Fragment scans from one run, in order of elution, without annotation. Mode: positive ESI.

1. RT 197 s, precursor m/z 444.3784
59.063[425];311.299[16];315.180[12];324.229[22];
427.306[19];444.379[999]

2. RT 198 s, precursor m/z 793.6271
184.073[118];220.167[48];221.175[492];222.181[33];
249.169[32];250.178[387];266.173[169];294.169[30];
362.304[169];391.284[98];408.307[999];634.464[32];
652.446[56];652.474[58];733.454[61];758.475[79];
775.429[32];775.463[53];776.463[44];776.489[61];
776.599[36];793.625[757]

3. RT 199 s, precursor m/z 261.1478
98.975[999];99.977[289];140.002[366];141.005[108];
157.016[70];158.994[290];159.030[113];159.040[53];
160.002[254];160.037[227];201.057[373];219.082[42];
244.186[110]

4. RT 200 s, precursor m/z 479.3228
59.063[128];88.113[999];89.116[254];479.326[330]

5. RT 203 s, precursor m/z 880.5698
100.113[9];184.072[61];341.310[6];490.388[105];
507.366[10];695.498[36];739.506[8];844.513[8];
844.563[8];862.568[112];880.563[999]

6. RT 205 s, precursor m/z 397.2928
59.065[15];88.109[8];88.119[38];100.114[9];
127.085[12];155.034[97];173.039[130];227.146[10];
232.902[13];237.112[10];239.134[13];276.951[36];
285.166[96];292.969[25];296.192[19];310.172[34];
336.988[12];337.122[28];337.183[28];378.907[13];
380.328[42];397.291[999]

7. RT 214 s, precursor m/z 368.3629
55.056[25];59.063[999];88.115[155];97.102[29];
102.097[25];102.128[36];117.078[44];117.092[26];
149.128[30];159.116[102];181.091[26];184.105[40];
239.156[147];267.132[64];280.093[68];281.095[87];
308.019[26];309.276[138];309.289[103];310.309[34];
310.326[31];333.270[44]

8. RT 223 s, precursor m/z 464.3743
74.098[342];88.112[31];123.114[20];149.022[21];
171.136[22];184.071[20];391.339[62];423.322[979];
447.102[41];447.282[42];464.379[999]

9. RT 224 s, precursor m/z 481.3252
59.062[27];88.115[485];89.114[179];89.122[41];
90.121[42];113.000[27];169.027[150];256.996[40];
327.288[999];372.097[36];394.211[25];420.987[39];
421.254[90];421.281[217];423.322[512];423.355[39];
463.302[131];463.332[153];481.331[704]

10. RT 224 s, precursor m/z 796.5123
313.273[20];368.269[10];399.245[8];407.244[12];
597.461[8];609.484[13];637.477[336];655.487[69];
655.517[16];720.445[17];736.405[8];760.486[91];
778.498[264];796.505[999]

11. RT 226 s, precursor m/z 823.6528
184.072[71];280.178[22];340.289[21];387.250[20];
423.321[999];431.234[59];432.232[61];646.476[79];
663.503[23];664.499[547];682.510[153];765.461[24];
779.534[70];787.481[26];787.509[72];787.534[50];
788.504[37];805.520[523];806.494[21];806.542[29];
823.649[909]

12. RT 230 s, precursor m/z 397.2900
59.065[119];88.113[300];89.115[21];127.083[25];
155.033[564];173.041[598];209.100[127];216.962[97];
227.139[33];276.862[73];285.162[999];292.953[75];
296.170[152];338.955[41];380.184[43];380.310[344]

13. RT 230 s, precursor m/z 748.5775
301.138[24];341.093[20];358.308[140];411.964[35];
413.267[999];607.466[46];748.573[193]

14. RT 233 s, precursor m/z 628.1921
73.049[27];207.032[121];223.063[238];241.078[23];
250.968[37];266.998[219];281.048[255];297.081[70];
324.989[25];341.018[183];355.069[999];371.103[998];
389.108[31];413.261[26];429.089[205];445.114[235];
445.145[44];570.319[31];593.156[122];611.168[74];
626.184[29];628.197[844]

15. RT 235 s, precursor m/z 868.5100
184.075[13];354.281[13];385.272[65];469.300[13];
629.421[49];665.512[32];669.448[87];683.519[11];
691.463[78];693.484[334];695.505[28];709.478[343];
712.402[32];727.465[14];752.425[90];752.459[11];
792.461[189];832.464[30];832.499[74];834.503[319];
850.495[324];868.510[999]

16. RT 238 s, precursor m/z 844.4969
184.074[297];267.198[98];341.319[104];385.281[132];
397.290[228];640.358[85];641.503[348];641.531[161];
659.600[154];661.483[77];669.472[707];685.479[933];
703.490[136];703.516[119];703.548[119];726.404[292];
768.442[83];768.473[228];808.491[340];810.501[562];
826.452[65];826.502[999]

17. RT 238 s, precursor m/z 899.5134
184.072[998];185.076[77];701.463[48];714.520[46];
773.488[45];793.529[55];809.557[60];822.501[63];
823.513[81];823.543[83];827.555[78];837.586[47];
853.532[47];863.564[132];865.575[114];881.570[607];
882.516[45];891.374[999];892.381[174];896.683[73]

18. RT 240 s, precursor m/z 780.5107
145.100[5];184.074[47];279.267[7];342.201[6];
364.254[12];399.252[101];417.270[8];522.264[10];
540.268[48];621.467[31];621.502[9];639.474[85];
639.507[33];718.405[6];718.443[12];744.468[15];
744.500[29];746.510[6];762.497[219];762.551[6];
778.039[8];780.510[999]

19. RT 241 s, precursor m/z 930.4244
649.211[17];689.239[21];767.286[83];807.316[50];
885.365[714];930.423[999]

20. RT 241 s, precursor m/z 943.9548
59.063[148];649.199[28];767.291[52];768.289[33];
807.321[53];885.367[999];886.364[613];887.370[67];
902.397[79];903.396[58];904.343[73];904.840[76];
905.342[457];905.852[49]

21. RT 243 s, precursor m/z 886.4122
119.086[68];377.055[38];571.163[67];572.168[79];
612.198[49];649.210[172];650.214[303];689.241[187];
690.244[382];729.274[48];730.276[127];767.287[293];
768.290[999];807.320[159];808.322[823];883.542[109]

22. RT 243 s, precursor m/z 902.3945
571.163[27];649.209[76];689.240[88];729.271[38];
767.286[181];807.317[155];882.538[44];885.363[999];
886.357[41];886.616[81];886.882[22];887.087[127];
887.330[91];887.534[206];887.763[139];888.016[50];
902.390[147]

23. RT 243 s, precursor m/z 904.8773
691.249[23];767.290[21];768.293[35];769.296[72];
809.327[59];885.366[252];886.368[86];887.372[999];
888.372[194];889.377[39];904.871[85]

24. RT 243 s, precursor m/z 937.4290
767.289[57];885.365[999];886.354[22];902.391[215];
907.344[22];937.435[95]

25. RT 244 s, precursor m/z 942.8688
184.073[43];652.363[41];698.367[24];885.363[370];
904.336[999];904.837[28];924.521[36];934.347[26];
942.863[591]

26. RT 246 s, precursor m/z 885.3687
119.086[9];377.053[6];571.163[16];611.192[8];
649.209[50];689.240[63];729.271[20];767.287[144];
807.318[114];882.533[14];885.363[999]

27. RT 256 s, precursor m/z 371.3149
57.081[64];59.065[490];70.074[213];84.082[104];
88.114[458];101.060[228];102.124[143];102.129[86];
111.048[164];127.086[64];129.054[999];147.066[69];
259.192[501];284.191[191];311.283[200];312.292[100];
354.366[213]

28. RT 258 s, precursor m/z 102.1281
53.004[14];57.075[10];58.069[23];60.048[396];
60.084[342];102.129[999]

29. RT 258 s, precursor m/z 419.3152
57.073[83];71.089[31];85.101[34];127.147[14];
142.023[110];149.020[494];167.042[32];184.070[50];
197.080[17];230.155[74];275.167[122];293.162[21];
293.175[84];310.303[43];359.052[70];384.285[24];
384.306[48];402.348[197];419.319[999]

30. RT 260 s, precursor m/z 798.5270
149.023[250];167.033[65];184.073[58];261.149[34];
279.158[91];391.283[999];408.312[32];639.497[69];
657.516[43];764.514[63];780.540[146];798.523[991]

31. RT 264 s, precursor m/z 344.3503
88.113[18];98.985[42];133.088[8];152.063[18];
153.068[8];174.993[28];215.025[27];228.095[10];
233.040[14];251.000[59];251.047[15];267.205[10];
285.283[19];327.010[102];327.078[344];327.199[46];
327.237[8];327.335[9];344.350[999]

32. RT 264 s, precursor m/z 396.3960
59.063[999];102.129[25];310.309[27];338.339[148];
351.354[21];354.300[123];368.353[34];396.391[842]

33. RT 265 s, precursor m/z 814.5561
184.072[108];341.305[10];594.373[8];629.532[10];
631.443[6];637.481[7];655.478[9];655.504[8];
673.500[41];726.465[13];736.433[5];755.483[6];
761.361[5];778.513[10];780.543[38];796.540[112];
797.496[6];811.937[6];814.548[999]

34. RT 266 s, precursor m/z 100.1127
53.043[37];55.058[999];58.068[27];83.087[638];
100.114[786]

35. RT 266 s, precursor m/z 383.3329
59.063[13];69.073[14];81.074[35];84.084[11];
95.088[13];100.114[14];135.114[29];149.137[9];
165.165[12];177.166[10];213.131[14];219.218[14];
247.241[15];299.272[8];322.987[13];323.224[47];
325.283[38];338.336[101];365.313[35];366.165[18];
366.246[9];383.329[999]

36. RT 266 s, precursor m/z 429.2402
88.111[16];88.118[16];102.126[22];165.116[7];
261.009[27];272.151[18];317.278[20];346.147[41];
383.324[81];429.240[999]

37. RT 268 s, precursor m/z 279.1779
54.990[33];88.114[123];93.032[38];98.976[999];
121.029[56];149.023[728];158.996[645];159.032[500];
173.051[59];183.034[26];201.046[498];205.081[53];
219.020[63];219.055[200];219.090[141];237.174[31]

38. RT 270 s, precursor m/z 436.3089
71.088[29];98.974[25];113.133[29];149.022[515];
167.033[90];261.149[29];279.158[80];372.253[22];
374.257[20];374.275[69];376.287[695];391.282[536];
419.309[34];419.333[33];436.311[999]

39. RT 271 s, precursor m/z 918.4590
223.975[12];503.184[566];695.503[49];733.448[17];
831.423[230];918.459[999]

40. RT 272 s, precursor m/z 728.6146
113.133[27];149.024[335];167.034[104];261.146[45];
279.159[117];391.284[999]

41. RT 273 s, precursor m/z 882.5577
695.502[129];696.507[215];697.509[999]

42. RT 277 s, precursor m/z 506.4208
88.079[25];88.113[999];116.141[24];123.117[46];
367.344[40];405.397[23];433.386[282];506.418[966]

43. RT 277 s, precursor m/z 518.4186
100.112[650];123.118[128];166.085[33];379.339[112];
419.321[55];444.378[37];445.385[388];518.419[999]

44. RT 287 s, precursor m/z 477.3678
59.064[526];59.088[27];86.100[14];88.115[11];
102.130[13];119.081[13];334.185[16];390.214[23];
442.291[19];460.296[13];477.369[999]

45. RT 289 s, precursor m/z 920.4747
503.187[38];504.193[16];505.198[585];833.439[219];
861.477[14];920.474[999]

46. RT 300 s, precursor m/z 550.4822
59.066[18];83.089[13];88.113[355];102.127[9];
119.089[20];132.136[71];160.989[24];184.071[129];
205.986[20];317.109[91];318.106[77];336.118[26];
378.133[9];428.363[10];477.438[20];490.249[311];
492.420[41];533.585[21];550.489[999]

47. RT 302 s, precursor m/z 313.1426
91.055[868];149.023[999];183.096[24];205.087[314];
212.061[51];271.937[44];296.201[30];313.147[573]

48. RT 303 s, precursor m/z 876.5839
313.275[60];599.503[999];859.532[171]

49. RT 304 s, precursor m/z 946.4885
447.171[12];503.197[24];531.215[527];623.484[16];
859.455[169];888.557[11];901.339[200];946.491[999]

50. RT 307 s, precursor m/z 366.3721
88.077[17];88.115[159];201.045[42];223.107[34];
265.132[14];279.094[294];279.175[12];279.210[10];
282.182[19];283.183[14];284.297[461];306.145[18];
306.222[10];366.373[999]

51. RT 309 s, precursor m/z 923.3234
184.078[9];503.195[10];504.190[17];507.217[160];
508.222[149];531.140[14];531.171[27];700.508[10];
723.526[27];723.556[15];724.537[41];805.562[11];
824.544[11];835.465[14];836.463[180];863.505[20];
864.554[12];865.565[9];865.591[9];906.554[35];
920.563[8];923.325[999]

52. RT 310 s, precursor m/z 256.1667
59.053[78];89.059[112];105.029[88];105.037[337];
113.950[112];121.100[50];127.091[265];133.088[130];
154.980[234];163.077[838];177.115[75];195.955[111];
196.007[63];197.090[111];214.094[124];214.150[99];
214.162[99];215.037[108];221.115[67];238.150[70];
239.097[52];239.146[999]

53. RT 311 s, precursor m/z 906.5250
184.073[12];207.998[35];515.451[28];516.461[33];
628.555[5];629.524[10];699.532[27];721.514[103];
819.493[32];846.490[20];847.486[7];848.576[206];
906.524[999]

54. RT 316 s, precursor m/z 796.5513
184.072[225];265.192[50];307.208[36];313.273[457];
350.252[48];367.283[37];382.209[136];397.285[38];
397.300[94];399.261[33];454.278[41];520.305[288];
613.478[155];619.471[171];621.482[920];637.478[999];
655.474[42];737.466[216];760.494[90];762.503[693];
778.496[628];793.983[36]

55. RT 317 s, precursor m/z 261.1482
54.988[125];81.076[61];98.977[999];99.979[500];
140.002[262];140.013[51];141.011[493];141.045[267];
158.990[28];159.032[305];160.001[57];160.012[57];
160.036[199];160.050[28];200.029[32];201.059[255];
201.078[239];220.056[33];243.144[70]

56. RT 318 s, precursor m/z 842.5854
184.072[127];218.018[5];524.369[7];623.509[5];
659.464[38];754.495[18];783.454[106];806.579[12];
808.584[88];824.579[177];842.582[999]

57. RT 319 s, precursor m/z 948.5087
533.228[628];861.475[197];888.411[14];931.566[16];
945.483[14];948.502[999]

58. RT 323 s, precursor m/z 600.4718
89.061[164];133.086[410];177.113[178];184.075[88];
210.102[56];327.202[117];405.351[78];413.266[26];
414.268[26];415.250[999];415.270[180];565.452[61];
565.474[92];583.436[218];583.467[93]

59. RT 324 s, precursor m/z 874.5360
184.073[20];614.522[32];622.405[29];668.412[10];
682.428[5];689.642[10];691.467[112];699.520[6];
787.456[8];815.458[112];874.537[999]

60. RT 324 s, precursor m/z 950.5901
184.073[30];504.432[42];533.237[53];534.236[59];
535.238[92];647.485[16];648.281[22];695.502[441];
767.563[26];836.517[276];836.577[20];846.488[26];
863.470[58];890.501[18];890.537[22];891.550[16];
892.580[26];932.533[16];932.561[22];932.591[39];
932.635[30];950.592[999]

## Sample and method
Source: Mus musculus
Material: retina
Health: diabetic
Enos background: +/+
Genotype: db/db
Data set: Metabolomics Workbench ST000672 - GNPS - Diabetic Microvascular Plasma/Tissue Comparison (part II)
